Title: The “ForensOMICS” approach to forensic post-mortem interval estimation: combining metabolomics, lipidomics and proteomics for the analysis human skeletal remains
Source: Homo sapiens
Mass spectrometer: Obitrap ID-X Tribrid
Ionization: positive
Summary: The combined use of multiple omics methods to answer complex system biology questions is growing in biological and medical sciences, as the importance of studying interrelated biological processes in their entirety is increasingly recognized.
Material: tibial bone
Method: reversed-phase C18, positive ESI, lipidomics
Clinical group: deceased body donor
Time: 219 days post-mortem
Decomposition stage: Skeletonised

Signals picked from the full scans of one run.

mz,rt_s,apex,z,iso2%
791.5923,137,4.2e5,-,-
948.7175,137,4.1e5,1,-
472.3783,137,3.8e5,1,-
910.1227,137,3.7e5,2,-
931.6336,137,3.7e5,2,-
656.4526,137,3.5e5,3,-
1008.7392,137,3.0e5,-,-
923.6356,137,2.8e5,-,-
914.5615,137,2.6e5,-,-
735.5223,137,2.4e5,1,-
700.5558,137,2.2e5,-,-
953.6475,137,2.2e5,2,-
631.4487,137,2.1e5,-,-
529.4146,137,2.0e5,-,-
509.6982,137,2.0e5,-,-
587.4233,137,1.8e5,-,-
619.4379,137,1.8e5,-,-
556.3419,137,1.6e5,-,-
601.4705,138,6.5e5,-,-
612.7603,138,4.5e5,3,-
593.0875,138,4.0e5,-,-
880.6133,138,3.5e5,-,-
793.5637,138,3.4e5,-,-
888.6111,138,3.3e5,-,-
407.3371,138,2.1e5,-,-
565.4100,138,2.0e5,2,-
717.5534,138,1.8e5,-,-
444.3474,138,1.7e5,-,-
859.1009,138,1.7e5,-,-
687.5048,138,1.7e5,-,-
597.7501,139,5.8e5,-,-
909.6212,140,3.2e5,-,-
458.3474,140,3.0e5,-,-
612.4258,140,5.0e5,-,-
463.1305,140,3.8e5,-,-
583.7439,140,3.1e5,-,-
445.1198,140,2.8e5,-,-
616.9586,140,2.6e5,-,-
464.1308,140,2.2e5,-,-
543.3970,140,2.1e5,-,-
598.0848,141,6.3e5,-,-
887.6077,141,4.8e5,-,-
392.3324,141,3.4e5,1,-
507.2713,141,2.8e5,-,-
371.1015,141,2.6e5,-,-
375.3585,141,2.0e5,-,-
660.5156,141,2.0e5,-,-
867.0995,141,1.7e5,-,-
568.3995,142,7.0e5,1,-
865.5944,143,5.8e5,2,-
769.3693,143,2.0e5,-,-
598.4182,143,2.6e5,-,-
682.3621,143,1.6e5,-,-
548.3927,144,7.6e5,-,-
754.4720,144,6.9e5,1,-
583.0747,144,6.5e5,3,-
702.4944,144,6.4e5,-,-
888.1096,144,4.4e5,-,-
569.0682,144,4.0e5,-,-
517.4145,144,4.0e5,-,-
993.7462,144,3.0e5,-,-
518.4185,144,2.3e5,-,-
681.1390,144,1.7e5,-,-
845.0861,144,1.7e5,-,-
517.3707,144,1.7e5,-,-
674.4615,144,5.7e5,1,-
962.7325,144,3.8e5,1,-
499.3713,144,1.8e5,2,-
540.0523,144,1.8e5,-,-
553.7241,145,7.8e5,3,-
399.3583,145,2.5e5,-,-
679.4166,145,2.2e5,-,-
380.3323,145,7.1e5,1,-
522.3550,145,4.7e5,-,-
539.7178,145,4.5e5,-,-
619.4376,145,1.8e5,-,-
411.3372,146,5.1e5,1,-
531.3863,146,2.3e5,-,-
490.3856,146,2.2e5,2,-
399.3944,146,1.7e5,-,-
543.4296,146,1.6e5,1,-
363.3369,147,1.8e5,-,-
352.3209,148,3.5e5,1,-
411.3734,148,2.6e5,1,-
372.3471,148,2.1e5,-,-
581.5607,148,1.9e5,-,-
358.3104,148,1.7e5,-,-
876.5867,148,1.7e5,-,-
406.3472,148,4.7e5,1,-
509.6983,148,4.5e5,3,-
402.3578,148,4.2e5,1,-
356.3522,148,3.7e5,-,-
519.4048,148,2.6e5,2,-
371.3424,148,2.6e5,-,-
1020.7746,148,2.4e5,1,-
854.5737,148,1.8e5,1,-
848.6288,148,1.7e5,1,-
892.6548,148,1.7e5,-,-
495.3582,149,1.9e5,-,-
504.3893,150,3.0e5,-,-
360.3624,150,2.5e5,-,-
855.0755,150,2.5e5,-,-
384.3264,150,1.9e5,-,-
548.4257,151,2.4e5,2,-
471.3941,151,2.4e5,-,-
804.6034,151,2.0e5,-,-
399.3369,151,5.6e5,1,-
832.5610,151,2.3e5,2,-
380.2951,151,1.6e5,-,-
713.5105,152,1.9e5,-,-
504.3681,152,5.7e5,-,-
810.5483,152,2.3e5,2,-
668.9827,153,5.6e5,-,-
695.8154,153,1.7e5,-,-
359.3420,154,4.6e5,1,-
448.3634,154,3.1e5,-,-
420.3321,154,3.1e5,-,-
1011.0752,154,2.9e5,-,-
695.1465,154,2.4e5,-,-
575.4124,154,1.9e5,-,-
505.3712,154,1.8e5,-,-
522.4147,154,1.7e5,-,-
788.5353,155,2.6e5,2,-
459.3469,155,2.4e5,-,-
481.2921,155,2.1e5,-,-
710.4930,155,1.8e5,-,-
533.4666,155,1.7e5,-,-
760.5771,155,3.3e5,-,-
680.4739,155,3.0e5,-,-
559.4825,155,1.8e5,-,-
716.5510,156,5.4e5,-,-
785.5129,156,4.7e5,-,-
425.3527,156,4.2e5,1,-
514.4228,156,2.6e5,-,-
695.4806,156,2.5e5,-,-
1019.0853,156,2.3e5,2,-
990.6799,156,2.3e5,-,-
681.1399,156,2.1e5,-,-
1011.6901,156,1.9e5,-,-
409.3578,156,1.9e5,-,-
817.6421,156,1.7e5,-,-
621.4174,156,1.7e5,-,-
371.1017,157,7.1e5,1,20
656.5295,157,2.0e5,-,-
513.4192,158,7.7e5,-,-
554.1753,158,7.5e5,1,31
651.1206,158,5.8e5,3,-
946.1516,158,5.4e5,-,-
510.4361,158,5.1e5,1,-
1080.7961,158,4.8e5,-,-
364.3423,158,4.7e5,-,-
665.7961,158,4.3e5,3,-
453.4205,158,3.6e5,1,-
680.8057,158,3.5e5,-,-
989.6761,158,3.5e5,2,-
385.3582,158,3.4e5,-,-
1010.0724,158,3.1e5,2,-
967.6629,158,3.0e5,1,-
436.3634,158,2.9e5,-,-
547.4828,158,2.8e5,-,-
673.5276,158,2.8e5,-,-
421.3525,158,2.7e5,-,-
766.5221,158,2.6e5,2,-
717.5542,158,2.5e5,-,-
861.6677,158,2.5e5,-,-
536.3704,158,2.5e5,-,-
921.6895,158,2.5e5,-,-
695.5106,158,2.2e5,-,-
1018.5847,158,2.2e5,-,-
423.3884,158,2.0e5,-,-
669.4843,158,2.0e5,-,-
457.3791,158,2.0e5,-,-
606.4675,158,2.0e5,-,-
593.2750,158,1.9e5,-,-
537.1492,158,1.8e5,-,-
492.4046,158,1.8e5,-,-
641.7767,158,1.7e5,-,-
969.1668,158,1.7e5,-,-
744.5096,158,1.6e5,1,-
535.4828,158,1.6e5,-,-
485.3591,158,2.2e5,-,-
602.9435,159,4.0e5,-,-
523.3239,160,5.0e5,-,-
362.3171,160,4.0e5,-,-
968.1645,160,3.1e5,-,-
1186.8492,160,2.0e5,-,-
745.0116,160,1.7e5,-,-
636.4453,160,7.8e5,3,-
924.1383,160,7.4e5,-,-
479.4359,160,7.1e5,1,-
945.6502,160,6.1e5,1,-
445.3676,160,3.4e5,-,-
508.4356,160,3.1e5,-,-
562.5016,160,2.9e5,-,-
361.3578,160,2.9e5,-,-
517.4149,160,2.3e5,-,-
447.3469,160,2.2e5,-,-
491.4573,160,1.6e5,-,-
627.1015,161,2.2e5,-,-
628.4986,162,7.3e5,1,-
